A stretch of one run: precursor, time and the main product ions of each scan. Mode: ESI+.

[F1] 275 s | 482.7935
strong (>30%): 229.1559 234.1263
medium (5-30%): 70.0657 110.0726 194.1183 223.1561 230.1438 249.1383 251.1521 301.1686 329.1664 331.1778 349.1882 359.1735 376.1981 377.1871 442.2513 472.2621

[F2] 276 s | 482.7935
strong (>30%): 229.1564 234.1254 349.1881
medium (5-30%): 70.0678 110.0745 194.1193 212.1293 223.1576 230.1434 251.1526 301.1689 313.1646 329.1647 331.1797 359.1732 377.1851 442.2522 472.2583

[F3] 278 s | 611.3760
strong (>30%): 86.0983 183.1501 231.1719 377.2277 391.2255 391.7274 439.7502 440.2530 496.2930 496.7949 537.3168
medium (5-30%): 70.0678 211.1450 269.1639 303.6917 317.6907 377.7301 480.2981

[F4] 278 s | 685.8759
strong (>30%): 230.1158
medium (5-30%): 155.0830 183.1501 213.0889 225.1629 231.1178 252.1376 253.1562 271.1679 337.2274 352.2262 365.2208 370.2360 399.2063 515.2926 533.3016 594.3303 609.3458

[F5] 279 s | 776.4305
strong (>30%): 245.1153 583.3289
medium (5-30%): 230.1155 246.1188 296.1982 298.1790 331.1655 342.1850 355.1684 395.2693 455.2739 472.2939 496.3183 527.2896 584.3345 626.3577 707.4145 725.4226

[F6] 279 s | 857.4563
strong (>30%): 245.1157 583.3270
medium (5-30%): 197.1283 246.1203 296.2008 314.1943 338.1352 342.1846 356.1557 395.2627 439.1845 455.2713 584.3331 734.3743 827.4340 828.4331 833.4512 834.4487

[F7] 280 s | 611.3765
strong (>30%): 86.0972 183.1502 231.1747 377.2284 391.2256 391.7286 439.7504 496.2927
medium (5-30%): 70.0682 211.1469 303.6919 317.6884 377.7288 440.2540 440.7606 480.3012 496.7959 537.3188

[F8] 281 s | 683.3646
strong (>30%): 86.0985 120.0825 147.0780 230.1156 245.1882 443.2164
medium (5-30%): 101.0731 183.1514 233.1668 253.1559 271.1666 337.2268 365.2233 370.2347 425.2047 478.7329 479.2343 487.7378

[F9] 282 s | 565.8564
strong (>30%): 211.1473 216.0995 217.0848 251.1520 364.2383
medium (5-30%): 86.0985 166.0622 183.1489 223.1559 234.1130 242.1512 324.2329 336.2183 365.2397 376.2003 421.2858 461.2911 546.3809

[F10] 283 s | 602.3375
strong (>30%): 86.0984 120.0825 130.0511 147.0780 183.1518 211.1450 260.1644 371.1938 403.1808 472.2589
medium (5-30%): 101.0728 234.1266 245.1890 293.1652 329.1640 359.1735 406.7116 585.3263

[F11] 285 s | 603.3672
strong (>30%): 130.0508 147.0780 211.1469 260.1632
medium (5-30%): 86.0989 183.1516 234.1275 251.1527 329.1649 331.1815 341.1657 349.1902 359.1750 377.1873 442.2497 470.3017 472.2607 490.2727

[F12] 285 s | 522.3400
strong (>30%): 130.0515 147.0788 183.1512 211.1469 251.1528 364.2387 376.2028
medium (5-30%): 86.0981 110.0737 166.0632 223.1579 234.1278 252.1551 260.1618 308.2008 324.2299 365.2431 421.2832

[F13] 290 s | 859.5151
strong (>30%): 169.1364 197.1318 230.1170 231.1736 240.1010 258.1122 437.2104 441.3138 615.8810 730.9611 731.4632 850.5103 851.0103 859.5153
medium (5-30%): 211.1465 310.2167 338.1395 851.5114

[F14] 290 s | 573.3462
strong (>30%): 86.0988 167.0843 169.1355 197.1307 212.1079 213.0921 230.1159 231.1736 258.1115 510.8105
medium (5-30%): 170.1391 183.1523 195.0792 240.1009 310.2198 338.1415 409.2121 511.3114

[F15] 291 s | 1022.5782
strong (>30%): 370.1458 400.1568 441.3141 499.1909 529.2007 980.5535 995.0611 995.5602 996.0621 996.5634 1013.5737 1022.5789
medium (5-30%): 231.1735 511.1917 547.2128 730.9617 980.0537 1013.0717

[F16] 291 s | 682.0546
strong (>30%): 86.0989 183.1528 188.0733 205.1010 231.1735 280.1208 292.1339 342.1485 370.1462 372.1614 400.1565 499.1888 529.2018
medium (5-30%): 169.1362 377.1875 382.1473 418.1672 547.2115

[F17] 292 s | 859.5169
strong (>30%): 169.1367 197.1315 211.1479 230.1183 231.1741 240.0999 258.1133 310.2167 409.2171 441.3148 454.2362 615.8791 730.9615 731.4650 850.5097 851.0119 859.5143
medium (5-30%): 437.2074

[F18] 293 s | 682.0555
strong (>30%): 70.0680 86.0998 231.1739 280.1208 292.1337 370.1450 400.1597 499.1929 529.2031 547.2098
medium (5-30%): 136.0795 169.1382 188.0740 205.0993 211.1464 259.1118 342.1511 511.1869

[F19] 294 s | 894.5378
strong (>30%): 154.0886 171.1155 197.1320 227.1060 230.1174 296.2015 300.1604 326.1771 328.1554 331.1664 475.2307 583.3333 707.4181 725.4294 726.4348 894.5425
medium (5-30%): 395.2715 626.3600

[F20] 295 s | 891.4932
strong (>30%): 171.1162 227.1062 230.1171 296.2005 300.1602 326.1774 328.1547 331.1660 475.2293 583.3328 584.3358 626.3619 707.4194 725.4304 726.4305
medium (5-30%): 154.0883 197.1321 395.2718

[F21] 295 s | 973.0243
strong (>30%): 227.1063 326.1747 475.2293 583.3315
medium (5-30%): 342.1855 395.2740 439.1905 455.2719 476.2353 584.3362 603.2952 734.3933 803.4435 833.4529 834.4606 869.4772 870.4776 887.4866

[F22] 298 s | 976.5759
strong (>30%): 206.1212 362.1776 491.2220 492.2285 976.5773
medium (5-30%): 207.1246 211.1472 251.1453 334.1847 341.1885 344.1664 363.1788 441.3136 583.3262 687.3502 801.4330 860.9834 861.4940

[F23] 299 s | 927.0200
strong (>30%): 227.1069 326.1773 383.1993 475.2317 583.3341 678.3975 777.4663 778.4690
medium (5-30%): 249.1296 282.1505 342.1883 395.2737 455.2759 476.2363 579.3226 584.3367 679.4012 795.4747

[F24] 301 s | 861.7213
strong (>30%): 244.1345 341.1896
medium (5-30%): 120.0835 147.0767 230.1429 235.1249 245.1367 248.1556 251.1583 278.1572 296.1696 301.1738 342.1932 359.1805 377.1890 395.2348 442.2540
weak (<5%): 488.2554

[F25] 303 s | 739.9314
strong (>30%): 188.0756 205.1021 211.1490 234.1298 292.1344 359.1790 402.1845 472.2673 682.4042
medium (5-30%): 101.0738 159.0947 183.1536 242.1537 377.1906 420.2001 442.2542 490.2768 700.4145

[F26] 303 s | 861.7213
strong (>30%): 244.1344 341.1895
medium (5-30%): 120.0833 147.0813 230.1435 234.1292 245.1325 251.1551 296.1639 342.1910 359.1780 377.1941 395.2350 442.2562 472.2675 526.2795
weak (<5%): 195.1172 488.2598

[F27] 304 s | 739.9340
strong (>30%): 188.0745 205.1020 211.1491 292.1362 472.2668
medium (5-30%): 86.0999 159.0957 183.1542 234.1284 242.1558 324.2373 359.1798 377.1932 402.1872 420.1989 442.2575 682.4088 700.4172

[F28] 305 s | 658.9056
strong (>30%): 188.0753 205.1028 211.1495 251.1558 292.1365 364.2424 574.3860
medium (5-30%): 159.0941 183.1534 234.1312 242.1568 324.2367 336.2264 365.2464 376.2083 402.1865 534.3812 575.3864

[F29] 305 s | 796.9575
strong (>30%): 188.0761 205.1006 292.1380 402.1892 586.3122 743.4300
medium (5-30%): 159.0975 183.1551 211.1507 242.1542 293.1391 324.2380 420.1997 447.7580 452.2987 473.2233 491.2348 604.3229

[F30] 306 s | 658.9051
strong (>30%): 188.0745 205.1022 211.1487 251.1558 292.1358 364.2432 574.3851
medium (5-30%): 159.0948 166.0646 183.1540 223.1607 242.1564 324.2366 336.2241 365.2462 376.2045 402.1848 421.2896

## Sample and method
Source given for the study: food metagenome
Instrument: maXis
Preparation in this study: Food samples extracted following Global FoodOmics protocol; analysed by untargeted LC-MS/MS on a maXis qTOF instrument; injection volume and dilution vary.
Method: dilution 1x
Material: blueberry kefir
Project: GFOP - subsets - Qemistree
Tags: food, global foodomics
